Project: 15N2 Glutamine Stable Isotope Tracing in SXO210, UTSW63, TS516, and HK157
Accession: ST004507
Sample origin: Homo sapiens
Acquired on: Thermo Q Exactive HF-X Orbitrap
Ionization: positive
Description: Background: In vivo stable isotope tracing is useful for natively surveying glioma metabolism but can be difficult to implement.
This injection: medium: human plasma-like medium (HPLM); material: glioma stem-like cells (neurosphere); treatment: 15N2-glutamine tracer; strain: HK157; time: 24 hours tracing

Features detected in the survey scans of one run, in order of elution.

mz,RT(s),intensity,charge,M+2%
121.101,110,7.8e4,-,-
84.080,110,7.1e4,-,-
123.079,110,7.0e4,-,-
144.927,110,6.2e4,-,-
776.555,110,6.1e4,-,-
92.057,110,6.0e4,-,-
331.318,110,5.5e4,-,-
181.158,112,1.9e5,-,-
118.061,112,1.7e5,-,-
124.112,112,1.3e5,-,-
138.127,112,9.3e4,-,-
125.107,112,8.5e4,-,-
269.158,112,7.2e4,-,-
363.288,112,6.4e4,-,-
655.562,112,5.0e4,-,-
138.066,112,3.7e4,-,-
163.147,113,2.6e5,-,-
130.086,113,1.2e5,-,-
347.082,113,1.2e5,-,-
298.200,113,1.1e5,-,-
763.600,113,1.0e5,-,-
128.107,113,6.8e4,-,-
341.304,113,6.7e4,-,-
96.044,113,6.2e4,-,-
110.096,113,5.7e4,-,-
204.051,113,5.1e4,-,-
304.128,113,4.7e4,-,-
142.122,113,4.1e4,-,-
210.079,114,1.6e5,-,-
365.276,114,7.3e4,-,-
227.211,114,6.0e4,-,-
398.398,114,4.7e4,-,-
125.096,114,3.8e4,-,-
245.174,114,3.8e4,-,-
725.554,115,7.1e4,-,-
105.069,115,6.9e4,-,-
824.554,115,6.7e4,-,-
346.309,115,6.4e4,-,-
239.148,115,6.4e4,-,-
131.117,115,5.6e4,-,-
227.174,116,2.2e5,-,-
99.055,116,2.2e5,-,-
150.112,116,1.4e5,-,-
430.388,116,9.5e4,-,-
302.283,116,9.1e4,-,-
342.226,116,8.5e4,-,-
214.035,116,7.8e4,-,-
295.102,116,7.2e4,-,-
701.556,116,6.7e4,-,-
423.287,116,6.7e4,-,-
796.521,116,6.5e4,-,-
100.112,116,6.5e4,-,-
354.283,116,6.5e4,-,-
772.617,116,5.1e4,-,-
523.244,116,4.9e4,-,-
382.218,116,4.4e4,-,-
408.307,116,3.7e4,-,-
305.401,116,3.4e4,-,-
798.538,117,1.4e5,-,-
202.107,117,1.1e5,-,-
283.281,117,7.8e4,-,-
244.226,117,7.5e4,-,-
809.584,117,7.2e4,-,-
82.052,117,6.5e4,-,-
705.586,117,6.1e4,-,-
135.101,117,5.4e4,-,-
313.365,117,5.3e4,-,-
106.065,117,5.1e4,-,-
194.153,117,3.3e4,-,-
153.063,118,3.0e5,-,-
252.156,118,2.2e5,-,-
304.289,118,2.0e5,-,-
184.169,118,1.3e5,-,-
268.130,118,1.3e5,-,-
285.333,118,1.0e5,-,-
402.356,118,8.6e4,-,-
424.252,118,6.2e4,-,-
270.315,118,6.1e4,-,-
375.161,118,4.7e4,-,-
128.070,118,4.4e4,-,-
275.195,120,3.1e5,-,-
124.086,120,2.5e5,-,-
332.445,120,1.7e5,-,-
188.127,120,1.1e5,-,-
76.073,120,8.8e4,-,-
172.133,120,4.9e4,-,-
132.076,120,4.3e4,-,-
550.627,120,3.9e4,-,-
213.195,120,3.2e4,-,-
127.061,121,1.6e5,-,-
304.397,121,1.5e5,-,-
125.071,121,1.5e5,-,-
313.328,121,1.2e5,-,-
244.094,121,1.1e5,-,-
526.312,121,9.4e4,-,-
838.557,121,7.2e4,-,-
279.090,121,6.1e4,-,-
657.579,121,5.9e4,-,-
242.283,121,4.3e4,-,-
127.086,121,3.9e4,-,-
348.325,122,1.9e5,1,-
314.340,122,1.5e5,-,-
124.052,122,1.2e5,-,-
97.039,122,8.6e4,-,-
770.507,122,7.8e4,1,-
812.539,122,6.9e4,-,-
277.190,122,3.6e4,-,-
256.299,122,3.4e4,-,-
304.203,123,8.8e4,-,-
119.060,123,7.0e4,-,-
172.152,123,6.6e4,-,-
116.070,123,6.5e4,-,-
304.331,123,5.8e4,-,-
836.540,123,5.1e4,-,-
304.272,123,5.1e4,-,-
165.990,123,3.3e4,-,-
369.120,123,3.0e4,-,-
799.542,124,5.0e4,-,-
248.034,124,4.0e4,-,-
194.997,125,8.2e4,-,-
93.021,125,4.8e4,-,-
170.128,127,3.3e5,-,-
304.400,127,6.1e4,-,-
187.126,127,4.4e4,-,-
206.066,127,3.2e4,-,-
791.559,128,5.8e4,-,-
96.044,128,5.1e4,-,-
213.159,128,3.8e4,-,-
250.177,128,3.6e4,-,-
190.107,128,3.5e4,-,-
207.017,129,2.8e5,-,-
261.072,129,4.4e4,-,-
252.048,129,4.2e4,-,-
115.050,129,3.8e4,-,-
731.603,129,3.6e4,-,-
663.451,129,3.2e4,-,-
214.252,129,2.2e4,-,-
135.101,130,4.0e4,-,-
211.136,130,2.6e4,-,-
128.953,131,4.8e4,-,-
228.231,131,4.2e4,-,-
139.111,131,3.9e4,-,-
575.501,131,3.6e4,-,-
98.984,131,3.5e4,-,-
448.115,131,3.1e4,-,-
139.987,132,6.8e4,-,-
309.126,132,4.3e4,-,-
232.059,132,3.8e4,-,-
211.168,132,3.1e4,-,-
113.115,132,2.5e4,-,-
247.033,132,2.3e4,-,-
332.352,132,2.2e4,-,-
332.441,134,7.3e4,-,-
304.397,134,6.2e4,-,-
170.096,134,4.6e4,-,-
262.110,134,3.6e4,-,-
113.059,134,3.2e4,-,-
139.122,134,2.2e4,-,-
121.101,135,2.8e4,-,-
258.278,135,2.8e4,-,-
224.908,136,5.3e4,-,-
118.065,136,4.6e4,-,-
124.039,136,3.6e4,-,-
102.055,136,2.9e4,-,-
751.544,136,2.2e4,-,-
97.076,137,7.8e4,-,-
419.769,137,4.8e4,-,-
415.210,137,3.8e4,-,-
262.936,137,2.8e4,-,-
794.565,137,2.2e4,-,-
104.992,138,7.4e4,-,-
782.601,138,3.1e4,-,-
154.086,138,2.7e4,-,-
72.081,139,4.5e4,-,-
408.306,139,3.6e4,-,-
465.143,139,2.7e4,-,-
167.154,139,2.2e4,-,-
502.315,139,2.1e4,-,-
193.001,141,1.9e5,-,-
100.075,141,9.1e4,-,-
385.152,141,3.1e4,-,-
144.065,141,2.8e4,-,-
332.220,142,5.0e4,-,-
272.257,142,3.4e4,-,-
119.085,142,2.9e4,-,-
109.076,142,2.8e4,-,-
98.292,142,2.4e4,-,-
178.985,143,3.7e4,-,-
132.076,143,3.4e4,-,-
198.148,143,3.3e4,-,-
388.392,143,2.5e4,-,-
393.157,144,5.5e4,-,-
368.062,144,4.7e4,-,-
107.085,144,4.0e4,-,-
105.069,144,3.4e4,-,-
145.097,144,3.3e4,-,-
88.021,144,3.2e4,-,-
237.115,144,2.8e4,-,-
289.946,144,2.3e4,-,-
200.967,146,2.6e4,-,-
224.842,148,6.8e4,-,-
90.074,148,4.5e4,-,-
173.132,148,3.9e4,-,-
98.060,148,3.1e4,-,-
167.092,149,2.4e5,-,-
214.983,149,7.9e4,-,-
125.071,149,5.4e4,-,-
769.554,149,3.9e4,-,-
127.050,149,2.8e4,-,-
705.580,149,2.7e4,-,-
625.516,149,2.7e4,-,-
214.252,149,2.5e4,-,-
320.293,150,6.5e4,-,-
285.093,150,2.8e4,-,-
762.525,150,2.5e4,-,-
306.973,150,2.4e4,-,-
393.316,151,3.5e4,-,-
216.941,151,3.2e4,-,-
97.064,151,2.9e4,-,-
415.153,151,2.6e4,-,-
176.875,151,2.3e4,-,-
393.184,152,6.4e4,-,-
304.399,152,4.1e4,-,-
318.299,152,2.8e4,-,-
169.133,152,2.8e4,-,-
223.080,152,2.6e4,-,-
100.039,152,2.6e4,-,-
395.178,153,1.1e5,-,-
75.067,153,4.2e4,-,-
235.118,153,3.9e4,-,-
746.566,153,2.9e4,-,-
170.128,155,3.1e5,1,-
130.086,155,1.0e5,-,-
126.970,155,3.4e4,-,-
75.043,155,3.2e4,-,-
156.138,155,2.9e4,-,-
213.122,155,2.8e4,-,-
393.192,155,2.8e4,-,-
168.922,156,4.5e4,-,-
256.299,156,2.4e4,-,-
262.936,156,2.3e4,-,-
171.112,157,3.6e5,-,-
152.948,157,1.1e5,-,-
148.096,157,9.5e4,-,-
332.318,157,6.1e4,-,-
154.946,157,5.0e4,-,-
362.252,157,4.0e4,-,-
138.066,157,3.7e4,-,-
240.231,157,2.9e4,-,-
232.952,157,2.6e4,-,-
286.309,158,6.5e4,-,-
233.914,158,3.5e4,-,-
206.066,158,3.3e4,-,-
163.148,158,2.9e4,-,-
431.128,158,2.9e4,-,-
402.356,158,2.6e4,-,-
129.102,158,2.5e4,-,-
94.065,158,2.5e4,-,-
215.124,158,2.4e4,-,-
170.128,159,3.2e5,1,-
167.092,159,2.5e5,-,-
209.012,159,1.0e5,-,-
393.187,159,7.0e4,-,-
349.182,159,5.3e4,-,-
393.318,159,3.9e4,-,-
192.138,159,2.7e4,-,-
419.314,159,2.6e4,-,-
261.072,160,9.2e4,-,-
85.039,160,2.8e4,-,-
139.047,162,6.0e4,-,-
212.088,162,3.0e4,-,-
110.060,162,2.9e4,-,-
218.153,162,2.4e4,-,-
757.553,162,2.3e4,-,-
230.957,163,5.5e4,-,-
383.216,163,3.0e4,-,-
227.211,163,2.6e4,-,-
372.099,163,2.4e4,-,-
246.242,163,2.3e4,-,-
76.075,163,2.2e4,-,-
131.117,164,4.2e4,-,-
190.107,164,3.1e4,-,-
72.044,165,5.6e4,-,-
272.257,165,2.6e4,-,-
115.086,165,2.6e4,-,-
176.091,165,2.3e4,-,-
223.117,166,1.0e5,1,-
306.973,166,2.5e4,-,-
277.138,166,2.4e4,-,-
185.164,166,2.2e4,-,-
273.973,167,5.4e4,-,-
87.055,167,5.1e4,-,-
259.128,167,4.3e4,-,-
228.268,167,3.8e4,-,-
216.978,167,3.6e4,-,-
393.160,167,3.2e4,-,-
137.065,167,2.7e4,-,-
247.033,167,2.2e4,-,-
240.143,169,3.8e4,-,-
258.278,169,3.1e4,-,-
780.587,169,3.0e4,-,-
141.983,169,2.4e4,-,-
262.863,169,2.1e4,-,-
117.065,170,8.7e4,-,-
393.026,170,2.9e4,-,-
229.199,170,2.5e4,-,-
142.110,170,2.4e4,-,-
118.065,171,4.3e4,-,-
232.065,172,2.3e5,-,-
332.342,172,4.1e4,-,-
275.141,172,2.5e4,-,-
355.062,173,2.6e5,1,-
310.309,173,3.1e4,-,-
147.076,173,2.9e4,-,-
138.091,173,2.4e4,-,-
108.080,174,4.8e4,-,-
150.054,174,4.1e4,-,-
124.075,174,3.0e4,-,-
155.021,174,2.8e4,-,-
250.987,174,2.4e4,-,-
168.065,176,9.1e4,-,-
169.001,176,2.6e4,-,-
116.107,176,2.6e4,-,-
115.086,176,2.5e4,-,-
212.038,176,2.3e4,-,-
482.403,176,2.2e4,-,-
152.070,177,2.3e5,-,-
134.059,177,7.2e4,-,-
236.017,177,3.1e4,-,-
118.068,177,2.7e4,-,-
98.071,177,2.4e4,-,-
142.086,177,2.3e4,-,-
224.840,178,6.0e4,-,-
523.243,178,2.7e4,-,-
214.098,178,2.5e4,-,-
172.975,178,2.4e4,-,-
167.154,178,2.3e4,-,-
164.091,178,2.3e4,-,-
106.086,179,5.6e4,-,-
194.117,179,4.3e4,-,-
247.946,179,2.7e4,-,-
414.999,179,2.6e4,-,-
139.123,179,2.5e4,-,-
237.195,179,2.4e4,-,-
194.153,179,2.2e4,-,-
372.345,179,2.1e4,-,-
126.091,180,5.1e4,-,-
302.304,180,2.7e4,-,-
421.172,180,2.4e4,-,-
150.112,181,1.1e5,-,-
326.231,181,3.8e4,-,-
242.283,181,3.0e4,-,-
796.523,181,2.4e4,-,-
173.132,181,2.3e4,-,-
191.142,181,2.2e4,-,-
171.137,181,2.2e4,-,-
244.263,183,4.9e4,-,-
332.342,183,3.7e4,-,-
769.554,183,2.6e4,-,-
93.070,183,2.2e4,-,-
332.319,184,4.2e4,-,-
231.055,184,3.7e4,-,-
212.089,184,3.4e4,-,-
100.039,184,2.5e4,-,-
190.125,184,2.4e4,-,-
231.069,185,3.5e4,-,-
753.560,185,2.3e4,-,-
156.076,186,2.7e4,-,-
118.061,188,1.8e5,-,-
214.090,188,1.1e5,-,-
270.102,188,3.9e4,-,-
172.115,188,3.8e4,-,-
415.209,188,3.2e4,-,-
159.112,188,2.7e4,-,-
211.168,188,2.7e4,-,-
96.080,188,2.4e4,-,-
129.102,188,2.2e4,-,-
170.128,190,3.4e5,-,-
118.065,190,3.5e4,-,-
229.198,190,2.5e4,-,-
745.554,190,2.4e4,-,-
155.081,190,2.4e4,-,-
523.244,190,2.2e4,-,-
236.034,191,4.5e4,-,-
140.106,191,2.7e4,-,-
718.535,191,2.3e4,-,-
119.126,191,2.2e4,-,-
112.075,192,2.6e4,-,-
224.841,193,4.8e4,-,-
127.061,193,4.8e4,-,-
231.069,193,3.3e4,-,-
239.148,193,3.2e4,-,-
220.060,193,2.7e4,-,-
782.602,193,2.3e4,-,-
209.988,193,2.3e4,-,-
198.079,194,2.1e5,-,-
226.190,194,1.3e5,-,-
263.095,194,6.0e4,-,-
230.996,194,2.8e4,-,-
176.091,195,2.5e4,-,-
